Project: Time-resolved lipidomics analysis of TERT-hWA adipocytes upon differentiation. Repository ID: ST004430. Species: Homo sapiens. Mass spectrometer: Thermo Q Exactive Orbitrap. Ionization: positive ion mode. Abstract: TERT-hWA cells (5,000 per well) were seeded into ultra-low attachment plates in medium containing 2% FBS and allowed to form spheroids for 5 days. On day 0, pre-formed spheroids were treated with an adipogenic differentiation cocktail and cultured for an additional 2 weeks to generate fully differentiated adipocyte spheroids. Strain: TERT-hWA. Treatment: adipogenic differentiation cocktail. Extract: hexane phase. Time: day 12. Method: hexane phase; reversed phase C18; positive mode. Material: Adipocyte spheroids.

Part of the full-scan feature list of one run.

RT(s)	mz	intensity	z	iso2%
1657	283.840	8.7e4	-	-
1657	285.243	8.2e4	-	-
1657	267.232	6.3e4	-	-
1660	351.912	2.0e5	-	-
1660	293.173	1.0e5	-	-
1660	326.269	7.7e4	-	-
1660	332.006	7.6e4	-	-
1660	321.241	7.4e4	-	-
1660	308.207	6.8e4	-	-
1660	330.264	5.8e4	-	-
1660	288.253	5.4e4	-	-
1662	294.155	1.6e5	-	-
1662	292.285	1.3e5	-	-
1662	365.346	4.8e4	-	-
1665	496.421	2.2e5	-	-
1665	372.320	1.6e5	-	-
1665	445.971	1.4e5	-	-
1665	365.919	1.2e5	-	-
1665	265.180	1.0e5	-	-
1665	378.831	6.9e4	-	-
1665	615.488	6.9e4	-	-
1665	304.300	5.5e4	-	-
1665	390.856	5.1e4	-	-
1665	766.582	5.0e4	-	-
1665	531.408	4.2e4	-	-
1668	323.147	5.2e4	-	-
1668	293.869	5.1e4	-	-
1668	349.888	4.7e4	-	-
1668	327.179	4.7e4	-	-
1670	289.932	1.9e5	-	-
1670	699.257	1.5e5	-	-
1670	332.206	1.1e5	-	-
1670	281.843	7.4e4	-	-
1670	667.951	6.5e4	-	-
1670	422.290	5.9e4	-	-
1670	429.844	5.6e4	-	-
1673	288.225	9.0e4	-	-
1673	336.202	6.7e4	-	-
1673	282.279	4.3e4	-	-
1676	393.289	2.1e5	-	-
1676	500.244	8.2e4	-	-
1676	285.298	6.8e4	-	-
1676	504.850	6.3e4	-	-
1676	458.844	4.7e4	-	-
1678	288.956	3.6e5	-	-
1678	363.253	1.5e5	-	-
1678	291.872	7.9e4	-	-
1678	257.100	6.7e4	-	-
1678	300.217	5.6e4	-	-
1678	266.850	5.5e4	-	-
1678	374.327	4.7e4	-	-
1678	444.878	4.3e4	-	-
1681	361.856	5.6e4	-	-
1681	592.822	4.2e4	-	-
1684	445.637	1.6e5	-	-
1684	263.082	9.0e4	-	-
1684	415.878	5.7e4	-	-
1686	319.225	1.6e5	-	-
1686	284.267	8.7e4	-	-
1686	463.131	5.5e4	-	-
1689	388.859	8.7e4	-	-
1689	264.910	8.7e4	-	-
1689	415.317	5.8e4	-	-
1689	402.358	5.0e4	-	-
1689	279.194	4.4e4	-	-
1692	330.009	2.1e5	-	-
1692	272.186	1.7e5	-	-
1692	456.847	7.8e4	-	-
1692	317.305	6.6e4	-	-
1694	357.147	8.8e4	-	-
1694	252.051	4.3e4	-	-
1697	504.348	7.7e4	-	-
1697	256.821	5.7e4	-	-
1697	284.222	5.5e4	-	-
1699	498.401	5.8e4	-	-
1702	275.258	2.0e5	-	-
1702	302.196	1.6e5	-	-
1702	439.383	1.4e5	-	-
1702	406.786	8.0e4	-	-
1702	332.897	6.6e4	-	-
1702	291.194	5.0e4	-	-
1702	585.376	4.7e4	-	-
1702	287.147	4.2e4	-	-
1705	267.172	3.1e5	-	-
1705	265.217	1.5e5	-	-
1705	422.327	1.2e5	-	-
1705	552.198	1.1e5	-	-
1705	562.521	1.1e5	-	-
1705	285.131	9.2e4	-	-
1705	400.234	8.5e4	-	-
1705	303.290	7.2e4	-	-
1705	310.201	6.3e4	-	-
1705	464.293	6.1e4	-	-
1705	701.256	5.4e4	-	-
1705	365.346	5.3e4	-	-
1705	320.207	4.8e4	-	-
1705	590.552	4.3e4	-	-
1705	309.131	4.2e4	-	-
1707	478.390	2.7e5	1	-
1707	554.177	9.7e4	-	-
1707	585.450	6.6e4	-	-
1707	356.389	4.3e4	-	-
1710	267.196	3.1e5	-	-
1710	303.985	4.9e4	-	-
1713	267.269	5.1e4	-	-
1713	437.346	5.1e4	-	-
1713	387.136	4.8e4	-	-
1715	306.301	1.8e5	-	-
1715	311.185	5.3e4	-	-
1715	612.879	4.5e4	-	-
1718	251.000	1.8e5	-	-
1718	335.221	1.2e5	-	-
1718	311.147	9.4e4	-	-
1721	570.458	2.6e5	-	-
1721	314.196	1.6e5	-	-
1721	338.269	1.2e5	-	-
1721	366.264	1.2e5	-	-
1721	281.165	1.1e5	-	-
1721	341.158	6.8e4	-	-
1721	295.212	6.3e4	-	-
1721	257.175	6.0e4	-	-
1721	257.211	4.9e4	-	-
1721	355.282	4.3e4	-	-
1723	334.837	6.6e4	-	-
1723	692.836	6.0e4	-	-
1723	458.844	5.3e4	-	-
1723	434.336	4.4e4	-	-
1726	424.364	3.3e5	-	-
1726	268.199	6.5e4	-	-
1726	315.150	5.8e4	-	-
1726	305.172	5.0e4	-	-
1726	278.269	4.8e4	-	-
1726	374.327	4.5e4	-	-
1726	544.458	4.4e4	-	-
1729	416.374	5.6e4	-	-
1729	320.243	5.4e4	-	-
1729	307.190	4.9e4	-	-
1729	339.289	4.5e4	-	-
1731	319.284	5.7e4	-	-
1731	297.169	5.4e4	-	-
1731	672.525	4.4e4	-	-
1731	353.267	4.3e4	-	-
1734	371.885	5.1e4	-	-
1734	601.472	4.2e4	-	-
1737	272.222	6.0e4	-	-
1737	390.856	5.1e4	-	-
1737	832.242	4.9e4	-	-
1737	304.300	4.7e4	-	-
1737	293.136	4.6e4	-	-
1739	328.012	2.3e5	-	-
1739	304.176	6.2e4	-	-
1739	414.184	6.0e4	-	-
1739	555.177	4.5e4	-	-
1742	341.267	4.2e4	-	-
1745	363.231	7.1e4	-	-
1745	538.145	5.0e4	-	-
1745	439.872	5.0e4	-	-
1745	300.254	4.3e4	-	-
1745	585.477	4.1e4	-	-
1747	277.178	5.6e4	-	-
1747	341.094	4.7e4	-	-
1753	821.743	4.5e4	-	-
1755	644.495	8.3e4	-	-
1755	701.256	4.9e4	-	-
1758	526.432	3.5e5	-	-
1758	584.474	1.3e5	-	-
1758	402.825	8.9e4	-	-
1758	357.919	7.8e4	-	-
1758	751.563	6.9e4	-	-
1758	553.198	5.5e4	-	-
1758	353.230	4.5e4	-	-
1758	310.200	4.4e4	-	-
1760	488.395	5.9e4	-	-
1760	317.194	4.4e4	-	-
1760	355.282	4.1e4	-	-
1760	317.136	4.0e4	-	-
1763	368.265	5.3e4	-	-
1763	364.234	5.2e4	-	-
1766	465.378	6.7e4	-	-
1766	290.160	5.1e4	-	-
1766	266.850	4.7e4	-	-
1768	606.788	4.6e4	-	-
1768	761.221	4.5e4	-	-
1771	337.235	8.7e4	-	-
1771	286.202	6.2e4	-	-
1771	585.376	4.9e4	-	-
1774	384.347	4.7e4	-	-
1774	295.263	4.4e4	-	-
1776	450.358	1.1e5	-	-
1776	305.172	5.2e4	-	-
1776	736.544	5.1e4	-	-
1776	702.536	4.4e4	-	-
1776	553.198	4.4e4	-	-
1779	327.179	6.0e4	-	-
1779	257.175	5.4e4	-	-
1779	551.515	4.9e4	-	-
1779	307.189	4.5e4	-	-
1779	322.296	3.8e4	-	-
1782	362.759	6.2e4	-	-
1782	252.051	5.3e4	-	-
